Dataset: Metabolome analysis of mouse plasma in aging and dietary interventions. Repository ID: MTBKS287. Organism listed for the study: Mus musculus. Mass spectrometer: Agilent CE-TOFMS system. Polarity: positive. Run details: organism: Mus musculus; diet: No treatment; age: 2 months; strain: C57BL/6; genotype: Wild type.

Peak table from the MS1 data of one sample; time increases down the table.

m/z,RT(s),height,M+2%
65.818,310,1.1e4,-
93.088,310,4.3e3,-
162.995,311,3.2e3,-
182.033,313,3.3e3,-
66.851,314,3.4e3,-
297.245,314,2.7e3,-
66.615,315,4.2e3,-
66.700,315,3.9e3,-
297.238,315,2.5e3,-
67.223,316,2.9e3,-
107.069,316,4.0e3,-
66.785,316,3.8e3,-
93.090,318,5.4e3,-
66.502,318,5.0e3,-
97.171,318,4.8e3,-
66.371,319,6.3e3,-
116.986,319,4.5e3,-
66.983,319,3.1e3,-
64.016,319,2.6e3,-
66.436,320,5.6e3,-
67.021,321,3.2e3,-
66.029,322,8.6e3,-
93.050,322,4.7e3,-
223.103,322,2.3e3,-
68.020,323,4.2e3,-
297.239,323,2.6e3,-
101.013,323,2.5e3,-
87.084,323,2.3e3,-
64.020,324,3.0e3,-
377.330,324,3.1e3,-
67.522,327,2.4e3,-
164.984,328,2.7e3,-
87.080,328,2.5e3,-
165.021,328,2.4e3,-
164.992,328,2.3e3,-
55.037,329,9.4e3,-
67.389,330,2.3e3,-
64.016,330,2.8e3,-
66.352,331,6.1e3,-
101.013,331,2.6e3,-
162.991,332,3.9e3,-
67.465,332,2.3e3,-
117.010,334,2.6e3,-
425.213,334,6.5e3,-
66.465,334,5.3e3,-
66.024,335,8.9e3,-
66.206,336,9.1e3,-
66.997,336,3.1e3,-
51.105,336,2.5e3,-
66.230,338,8.1e3,-
297.239,338,2.8e3,-
197.229,338,2.4e3,-
183.211,339,2.5e3,-
97.172,340,3.6e3,-
162.996,340,3.5e3,-
87.046,340,2.5e3,-
425.220,340,6.7e3,-
69.000,340,5.2e3,-
67.323,340,2.5e3,-
67.021,341,3.2e3,-
385.291,341,2.6e3,-
67.162,342,3.5e3,-
66.889,342,3.3e3,-
66.681,343,4.2e3,-
197.224,343,2.7e3,-
129.029,344,1.1e4,-
66.644,344,4.3e3,-
67.214,344,3.3e3,-
425.213,345,6.6e3,-
66.879,346,3.5e3,-
487.358,346,3.0e3,-
66.352,348,6.2e3,-
311.254,348,4.8e3,-
67.342,348,2.4e3,-
165.063,349,6.8e3,-
457.346,349,2.6e3,-
162.991,350,3.9e3,-
65.883,351,1.0e4,-
66.874,351,3.3e3,-
66.024,352,8.5e3,-
66.324,353,6.6e3,-
369.301,354,4.6e3,-
67.026,354,3.2e3,-
251.073,354,2.8e3,-
67.285,354,2.5e3,-
66.908,356,3.4e3,-
87.079,356,2.8e3,-
67.325,356,2.5e3,-
66.272,357,7.2e3,-
66.606,357,4.8e3,-
66.719,357,3.8e3,-
135.028,357,3.3e3,-
161.054,358,4.0e3,-
84.959,358,2.4e3,-
443.335,358,4.6e3,-
68.020,358,4.1e3,-
413.323,359,3.6e3,-
107.073,359,3.4e3,-
66.230,360,7.9e3,-
135.024,360,3.7e3,-
165.014,360,2.7e3,-
164.985,360,2.7e3,-
165.063,360,7.4e3,-
85.027,360,5.4e3,-
116.996,360,4.7e3,-
67.171,360,4.0e3,-
162.996,360,3.4e3,-
179.029,360,3.3e3,-
134.039,360,3.1e3,-
101.009,360,2.6e3,-
153.036,361,7.0e3,-
137.032,361,2.3e3,-
163.993,361,2.2e3,-
67.432,362,2.4e3,-
67.219,362,2.8e3,-
97.202,362,2.3e3,-
97.171,363,7.4e3,-
66.460,363,5.4e3,-
97.216,363,4.9e3,-
87.042,363,3.9e3,-
197.224,363,2.2e3,-
162.991,364,4.0e3,-
385.291,364,2.7e3,-
55.037,365,9.2e3,-
66.197,366,1.2e4,-
66.841,366,3.6e3,-
64.020,366,2.6e3,-
129.033,368,1.0e4,-
457.353,368,2.8e3,-
84.914,368,3.3e3,-
297.245,368,2.5e3,-
162.996,369,3.7e3,-
66.230,370,8.1e3,-
68.017,370,3.9e3,-
64.016,370,2.7e3,-
425.220,371,6.6e3,-
107.069,371,4.1e3,-
67.176,371,3.3e3,-
65.874,372,1.0e4,-
68.023,372,4.0e3,-
84.077,373,2.4e3,-
66.024,374,8.7e3,-
66.818,374,3.6e3,-
83.150,374,2.4e3,-
93.053,374,5.3e3,-
68.072,374,2.3e3,-
153.031,375,6.8e3,-
66.399,375,5.9e3,-
116.986,375,4.5e3,-
659.984,378,1.2e4,-
441.189,378,9.5e3,-
290.852,378,9.3e3,-
327.229,378,8.4e3,-
79.990,378,5.6e3,-
326.208,378,4.4e3,-
459.312,378,4.0e3,-
283.205,378,3.8e3,-
503.337,378,3.4e3,-
138.033,378,2.7e3,-
547.359,378,2.6e3,-
239.071,378,2.5e3,-
517.353,378,2.3e3,-
371.255,378,7.6e3,-
190.912,378,4.1e3,-
274.876,378,3.0e3,-
357.246,378,2.9e3,-
131.009,378,2.5e3,-
106.949,379,8.9e3,-
124.923,379,7.1e3,-
101.001,379,6.4e3,-
429.306,379,4.0e3,-
401.269,379,3.0e3,-
132.992,380,3.8e3,-
442.194,380,2.3e3,-
175.055,380,5.0e3,-
101.005,382,6.2e3,-
66.898,382,3.0e3,-
55.037,384,9.4e3,-
116.996,385,4.5e3,-
67.361,386,2.5e3,-
68.020,388,4.3e3,-
64.017,388,2.7e3,-
251.073,388,2.4e3,-
67.002,389,3.2e3,-
51.106,389,2.2e3,-
107.073,390,3.4e3,-
116.986,390,4.1e3,-
201.112,392,2.2e3,-
67.304,392,2.6e3,-
173.057,393,4.7e3,-
69.000,393,4.3e3,-
66.700,393,4.0e3,-
66.277,394,7.0e3,-
93.089,395,4.1e3,-
197.224,395,2.3e3,-
316.287,396,3.1e3,-
369.302,396,4.1e3,-
64.020,396,2.5e3,-
93.091,398,5.3e3,-
162.991,398,3.9e3,-
457.346,398,2.4e3,-
67.460,398,2.3e3,-
66.743,399,3.8e3,-
659.982,399,3.0e3,-
83.149,400,2.6e3,-
67.266,401,2.6e3,-
425.213,402,5.9e3,-
68.998,402,5.2e3,-
68.020,402,4.1e3,-
66.559,403,5.0e3,-
93.050,403,4.9e3,-
67.333,403,2.5e3,-
413.324,404,3.3e3,-
182.033,404,2.7e3,-
489.318,406,4.4e3,-
70.065,406,9.2e3,-
419.383,406,2.6e3,-
375.362,406,2.5e3,-
389.375,407,2.3e3,-
66.024,410,8.7e3,-
129.029,411,1.0e4,-
55.037,411,9.1e3,-
369.295,411,3.4e3,-
66.917,411,3.2e3,-
64.923,411,2.3e3,-
66.230,412,8.6e3,-
197.229,412,2.6e3,-
64.020,414,2.3e3,-
297.239,416,2.4e3,-
137.032,416,2.3e3,-
64.919,416,2.2e3,-
182.033,417,3.0e3,-
153.031,418,7.4e3,-
116.986,419,4.5e3,-
164.985,420,2.6e3,-
162.991,420,4.3e3,-
84.963,420,2.6e3,-
65.883,421,1.1e4,-
135.028,421,3.5e3,-
425.220,422,5.8e3,-
117.007,422,2.6e3,-
297.246,422,2.4e3,-
369.302,423,4.2e3,-
68.076,424,2.4e3,-
107.073,426,3.4e3,-
66.841,426,3.4e3,-
84.962,426,2.4e3,-
182.033,428,3.3e3,-
68.020,429,4.1e3,-
66.747,429,3.7e3,-
93.054,430,4.9e3,-
297.245,430,2.5e3,-
97.203,430,2.3e3,-
341.265,431,3.2e3,-
66.545,433,4.8e3,-
129.029,434,1.0e4,-
107.069,434,3.9e3,-
161.059,434,3.8e3,-
67.276,434,2.7e3,-
288.254,434,6.0e3,-
125.039,434,2.8e3,-
66.286,435,7.3e3,-
297.239,435,2.6e3,-
197.229,435,2.3e3,-
267.228,436,2.3e3,-
87.087,437,5.9e3,-
369.302,437,4.2e3,-
165.063,438,7.3e3,-
162.991,438,4.2e3,-
67.219,438,2.9e3,-
134.039,438,2.8e3,-
84.960,438,2.4e3,-
201.112,438,2.4e3,-
153.036,438,6.8e3,-
93.091,439,4.7e3,-
67.560,439,2.2e3,-
68.021,440,4.0e3,-
66.884,440,3.4e3,-
84.077,441,2.2e3,-
73.064,442,6.4e3,-
297.245,442,2.5e3,-
67.314,443,2.7e3,-
622.029,444,1.2e4,-
129.029,444,1.0e4,-
425.213,444,6.3e3,-
67.337,447,2.4e3,-
67.389,448,2.3e3,-
55.037,450,1.1e4,-
205.196,450,7.9e3,-
67.190,450,3.1e3,-
203.078,450,2.6e3,-
251.073,452,2.6e3,-
164.985,452,2.4e3,-
66.230,453,8.1e3,-
153.036,453,6.5e3,-
67.332,453,2.4e3,-
66.394,454,5.8e3,-
67.026,454,3.0e3,-
165.014,454,2.7e3,-
66.024,456,8.9e3,-
93.054,456,4.7e3,-
83.149,456,2.5e3,-
64.980,457,2.8e3,-
623.034,458,2.2e3,-
129.033,458,9.5e3,-
66.019,458,8.7e3,-
67.370,458,2.3e3,-
64.947,458,2.3e3,-
153.031,460,7.3e3,-
135.028,460,3.4e3,-
66.639,460,4.2e3,-
162.996,460,3.4e3,-
297.246,461,2.6e3,-
66.305,462,7.3e3,-
165.007,462,2.6e3,-
223.108,463,2.2e3,-
93.050,464,4.7e3,-
69.056,466,7.6e3,-
201.112,466,2.4e3,-
153.036,466,6.9e3,-
68.022,467,4.1e3,-
66.794,467,3.5e3,-
385.291,467,2.7e3,-
203.084,467,2.3e3,-
107.069,468,4.2e3,-
158.089,468,3.0e3,-
457.353,468,2.8e3,-
197.229,468,2.4e3,-
403.236,469,6.3e3,-
66.974,471,3.1e3,-
183.211,471,2.5e3,-
197.224,471,2.2e3,-
162.996,472,3.0e3,-
65.846,472,1.1e4,-
66.230,472,8.1e3,-
152.130,472,3.2e3,-
83.150,472,2.3e3,-
97.173,473,3.6e3,-
68.016,474,3.5e3,-
64.923,474,2.2e3,-
179.029,474,3.7e3,-
111.991,475,1.2e4,-
195.019,475,9.2e3,-
105.003,475,7.5e3,-
130.966,475,5.1e3,-
138.992,475,4.8e3,-
150.018,475,4.1e3,-
196.994,477,3.5e3,-
123.016,477,3.2e3,-
239.015,477,2.7e3,-
211.014,477,2.4e3,-
95.053,478,6.7e3,-
115.047,478,6.6e3,-
861.733,478,4.6e3,-
568.031,478,4.3e3,-
281.301,478,3.6e3,-
635.540,478,3.3e3,-
96.049,478,3.1e3,-
52.999,478,3.0e3,-
82.027,478,8.0e3,-
91.987,478,5.4e3,-
884.397,478,5.2e3,-
310.298,478,5.1e3,-
929.742,478,4.3e3,-
975.582,478,3.8e3,-
997.749,478,3.5e3,-
55.397,478,2.6e3,-
952.744,478,2.3e3,-
884.738,478,2.3e3,-
73.177,480,3.7e3,-
159.967,480,3.7e3,-
91.982,480,3.4e3,-
431.918,480,3.1e3,-
115.037,481,5.1e3,-
540.892,481,4.4e3,-
113.023,481,2.8e3,-
225.075,481,2.5e3,-
587.888,481,2.4e3,-
655.874,482,2.8e3,-
608.876,482,5.8e3,-
668.879,482,5.4e3,-
644.014,483,1.1e4,-
443.335,483,6.1e3,-
101.019,483,3.6e3,-
310.238,485,6.7e3,-
487.359,485,4.5e3,-
227.144,485,3.0e3,-
540.888,486,4.9e3,-
676.868,486,3.3e3,-
66.728,486,2.3e3,-
95.048,487,3.5e3,-
295.948,488,2.4e3,-
297.239,488,5.8e3,-
457.353,490,3.8e3,-
385.292,490,3.7e3,-
425.213,491,1.1e4,-
325.272,491,7.0e3,-
369.302,491,6.9e3,-
413.324,491,5.7e3,-
531.391,491,2.9e3,-
